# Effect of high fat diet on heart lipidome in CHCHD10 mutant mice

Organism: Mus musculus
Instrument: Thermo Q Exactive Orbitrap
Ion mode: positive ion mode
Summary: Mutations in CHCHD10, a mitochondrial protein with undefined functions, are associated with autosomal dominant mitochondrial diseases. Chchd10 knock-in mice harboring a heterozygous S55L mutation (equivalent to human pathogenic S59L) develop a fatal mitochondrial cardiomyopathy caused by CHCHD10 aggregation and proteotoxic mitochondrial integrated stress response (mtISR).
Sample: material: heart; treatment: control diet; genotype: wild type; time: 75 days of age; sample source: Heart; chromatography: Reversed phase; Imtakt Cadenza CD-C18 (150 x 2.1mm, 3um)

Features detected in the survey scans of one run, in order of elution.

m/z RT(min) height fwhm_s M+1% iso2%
587.503 22.73 1.4e6 8 36 -
813.735 22.73 1.2e6 8 - -
614.623 22.73 1.2e6 7 37 -
830.730 22.73 1.2e6 16 - -
675.534 22.73 9.4e5 22 - -
723.732 22.73 8.0e5 6 31 -
383.329 22.73 7.9e5 8 - -
697.518 22.73 6.2e5 8 - -
423.346 22.73 6.2e5 6 - -
521.457 22.73 5.6e5 7 - -
1059.837 22.73 4.9e5 5 102 -
473.398 22.73 4.4e5 12 - -
397.331 22.73 4.0e5 7 - -
572.524 22.73 3.8e5 7 - -
812.611 22.73 3.7e5 39 - -
923.768 22.73 3.4e5 10 - -
564.428 22.73 3.1e5 7 - -
264.268 22.73 3.1e5 8 - -
594.580 22.73 2.8e5 9 - -
853.766 22.73 2.5e5 10 - -
670.597 22.75 5.8e6 9 48 13
855.742 22.75 4.3e6 16 65 -
651.530 22.75 3.5e6 33 - -
673.518 22.75 2.4e6 8 39 -
608.633 22.75 1.9e6 7 49 -
822.717 22.75 1.2e6 19 50 -
970.842 22.75 6.2e5 9 67 -
495.404 22.75 6.0e5 7 - -
793.555 22.75 3.8e5 12 - -
825.736 22.75 3.1e5 7 - -
844.739 22.75 2.9e5 7 - -
982.844 22.75 2.5e5 7 - -
930.725 22.75 2.5e5 7 - -
995.329 22.77 6.4e6 8 79 51
994.328 22.77 5.7e6 9 - -
932.788 22.77 4.0e6 14 67 -
1032.820 22.77 1.6e6 7 80 -
698.647 22.77 1.0e6 7 48 -
959.805 22.77 6.0e5 9 - -
1131.314 22.77 5.7e5 7 - -
661.612 22.77 4.6e5 6 83 -
903.782 22.77 3.4e5 9 - -
837.617 22.77 3.0e5 14 - -
990.786 22.77 2.8e5 12 - -
664.944 22.77 2.7e5 12 - -
796.701 22.79 2.9e6 9 46 15
884.733 22.79 3.3e5 13 - -
759.572 22.79 2.7e5 15 - -
872.708 22.81 1.7e6 8 75 -
619.530 22.81 5.7e5 7 48 -
704.690 22.81 5.3e5 7 - -
1128.314 22.81 5.2e5 8 109 -
699.255 22.81 3.2e5 14 - -
667.604 22.81 2.7e5 15 - -
1028.803 22.82 1.1e6 9 70 -
1058.816 22.82 9.3e5 10 59 -
1171.752 22.82 5.7e5 9 55 -
852.515 22.82 5.5e5 7 - -
600.456 22.82 5.3e5 5 - -
634.722 22.82 4.8e5 7 - -
962.831 22.82 4.3e5 12 - -
944.738 22.82 4.1e5 13 71 -
635.596 22.82 4.0e5 10 43 -
537.536 22.82 4.0e5 10 - -
338.341 22.84 6.8e5 21 - -
836.491 22.84 5.7e5 8 - -
787.603 22.84 4.8e5 15 - -
936.765 22.84 3.7e5 16 - -
931.813 22.84 3.3e5 7 - -
601.568 22.86 8.9e5 12 - -
699.595 22.86 8.3e5 9 52 -
636.555 22.86 7.2e5 19 - -
680.480 22.86 4.5e5 13 - -
593.513 22.86 3.9e5 12 - -
828.649 22.88 1.8e6 8 75 -
907.813 22.88 9.3e5 8 - -
369.351 22.88 9.1e5 9 33 -
726.695 22.88 6.2e5 5 - -
1001.893 22.88 4.6e5 7 - -
871.737 22.90 4.4e6 15 - -
664.659 22.90 3.1e6 9 60 -
892.718 22.90 1.5e6 7 64 -
696.685 22.90 1.0e6 8 - -
951.876 22.90 9.4e5 7 - -
933.830 22.90 8.1e5 17 - -
697.688 22.90 7.3e5 6 - -
794.619 22.90 6.6e5 9 - -
589.518 22.90 5.9e5 8 - -
482.405 22.90 2.8e5 13 - -
849.752 22.92 5.0e6 7 67 -
820.738 22.92 4.5e6 8 51 20
1069.348 22.92 4.1e6 7 98 55
1068.347 22.92 3.3e6 8 - -
875.767 22.92 3.0e6 10 79 -
646.649 22.92 2.5e6 8 45 -
751.655 22.92 1.8e6 10 - -
778.691 22.92 1.5e6 9 78 -
652.537 22.92 1.5e6 21 - -
823.737 22.92 1.1e6 6 - -
523.472 22.92 1.0e6 7 - -
901.784 22.92 9.8e5 15 91 -
824.740 22.92 9.5e5 5 - -
937.821 22.92 9.4e5 8 60 -
977.892 22.92 8.8e5 8 - -
676.537 22.92 8.1e5 8 - -
853.515 22.92 5.5e5 6 - -
439.379 22.92 5.0e5 6 - -
551.503 22.94 6.5e6 9 36 -
766.691 22.94 5.3e6 9 49 -
806.721 22.94 4.4e6 7 58 -
831.742 22.94 2.7e6 8 59 29
792.707 22.94 2.0e6 8 51 -
962.873 22.94 1.3e6 8 56 -
958.843 22.94 9.8e5 15 - -
986.873 22.94 5.9e5 15 - -
741.600 22.94 5.8e5 7 - -
908.825 22.94 5.4e5 7 - -
758.569 22.94 5.2e5 17 - -
826.711 22.94 3.5e5 8 - -
924.853 22.94 2.9e5 7 - -
857.757 22.96 4.9e6 14 65 -
752.676 22.96 4.6e6 11 56 -
768.705 22.96 3.6e6 11 53 -
748.645 22.96 1.9e6 7 51 -
811.603 22.96 1.1e6 49 - -
622.649 22.96 9.3e5 5 - -
998.872 22.96 8.4e5 6 - -
854.743 22.96 8.3e5 7 - -
777.670 22.96 6.9e5 6 - -
881.796 22.96 4.2e5 10 - -
605.548 22.98 6.4e6 7 42 -
579.533 22.98 3.0e6 8 46 -
383.315 22.98 2.8e6 7 25 -
1042.819 22.98 1.9e6 12 68 -
715.583 22.98 1.7e6 9 - -
972.858 22.98 1.3e6 15 72 -
806.569 22.98 1.2e6 61 - -
269.226 22.98 1.1e6 7 - -
774.660 22.98 1.1e6 7 - -
789.618 22.98 1.1e6 5 - -
945.827 22.98 7.5e5 10 - -
969.835 22.98 7.4e5 5 - -
727.664 22.98 5.9e5 7 - -
689.568 22.98 3.6e5 7 - -
760.643 23.00 4.2e6 7 47 -
883.774 23.00 3.2e6 15 57 -
754.692 23.00 3.1e6 11 48 -
872.741 23.00 2.9e6 14 - -
786.659 23.00 2.1e6 9 - -
693.601 23.00 1.9e6 7 - -
722.664 23.00 1.7e6 9 - -
845.720 23.00 1.6e6 16 - -
740.674 23.00 1.1e6 13 33 -
653.548 23.00 7.9e5 23 - -
914.779 23.02 5.2e6 21 73 -
809.490 23.02 3.0e6 5 36 -
341.320 23.02 1.3e6 9 - -
339.304 23.02 5.4e5 9 - -
531.407 23.04 3.1e6 127 - -
1142.365 23.04 2.5e6 7 106 -
545.508 23.04 2.5e6 7 - -
833.583 23.04 2.3e6 11 - -
495.347 23.04 2.1e6 8 - -
589.424 23.04 1.5e6 8 - -
564.412 23.04 1.4e6 6 - -
427.284 23.04 1.3e6 8 - -
521.362 23.04 1.2e6 8 - -
465.446 23.04 1.0e6 9 - -
835.485 23.04 1.0e6 6 - -
407.366 23.04 6.0e5 7 - -
865.707 23.04 5.3e5 15 - -
509.362 23.06 6.6e6 9 36 -
880.758 23.06 6.2e6 9 61 -
399.252 23.06 6.2e6 8 23 -
455.315 23.06 6.0e6 8 38 -
659.502 23.06 5.8e6 8 54 -
441.299 23.06 5.6e6 8 31 -
763.602 23.06 4.7e6 8 54 -
739.565 23.06 3.7e6 9 55 -
373.237 23.06 3.5e6 7 - -
727.565 23.06 3.4e6 6 47 -
327.304 23.06 3.4e6 7 16 -
838.669 23.06 3.3e6 6 - -
331.190 23.06 3.1e6 8 - -
685.519 23.06 2.9e6 6 39 -
575.409 23.06 2.9e6 8 49 -
507.346 23.06 2.7e6 7 37 -
617.455 23.06 2.4e6 8 55 -
796.554 23.06 2.2e6 7 - -
481.331 23.06 2.1e6 8 - -
631.472 23.06 2.0e6 8 28 -
395.367 23.06 1.8e6 7 - -
600.558 23.06 1.7e6 9 - -
477.445 23.06 1.6e6 7 - -
824.662 23.06 1.5e6 6 - -
585.539 23.06 1.4e6 7 40 -
643.472 23.06 1.4e6 7 - -
696.649 23.06 1.3e6 5 - -
409.383 23.06 1.3e6 6 - -
482.335 23.06 1.2e6 5 - -
